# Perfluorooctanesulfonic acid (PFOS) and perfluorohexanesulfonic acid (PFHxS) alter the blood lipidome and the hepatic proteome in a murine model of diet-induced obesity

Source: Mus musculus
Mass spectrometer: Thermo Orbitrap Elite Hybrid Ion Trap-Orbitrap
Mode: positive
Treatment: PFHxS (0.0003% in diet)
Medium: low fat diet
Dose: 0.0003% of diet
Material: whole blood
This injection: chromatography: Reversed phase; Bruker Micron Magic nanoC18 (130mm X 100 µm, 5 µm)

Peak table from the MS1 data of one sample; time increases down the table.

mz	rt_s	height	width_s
415.321	2260	1.1e3	26
354.685	2260	1.0e3	19
355.558	2260	8.5e2	23
369.240	2263	4.0e3	14
564.126	2263	3.9e3	138
457.044	2263	1.8e3	156
355.334	2263	1.5e3	86
354.698	2263	1.1e3	18
816.573	2263	9.5e2	28
455.350	2263	9.2e2	34
479.297	2263	8.8e2	39
357.277	2266	9.2e3	12
393.261	2266	4.0e3	44
638.307	2266	1.5e3	96
736.575	2266	1.1e3	47
379.300	2266	1.0e3	29
355.439	2266	8.3e2	28
355.523	2271	1.3e3	38
355.428	2271	9.3e2	15
430.389	2271	8.4e2	18
502.291	2274	1.3e3	39
355.471	2274	1.3e3	18
355.473	2274	1.2e3	18
354.666	2274	1.2e3	36
460.197	2274	1.1e3	39
561.396	2274	1.1e3	41
354.636	2274	1.1e3	22
814.558	2274	9.9e2	72
427.203	2274	8.6e2	21
355.664	2274	8.1e2	21
539.146	2274	7.7e2	16
417.039	2277	5.0e3	28
784.583	2277	3.0e3	256
375.102	2277	1.1e3	66
480.308	2277	1.1e3	9
355.530	2277	1.0e3	11
354.615	2277	9.8e2	24
625.391	2277	9.8e2	46
582.245	2277	8.8e2	33
401.267	2278	3.6e3	18
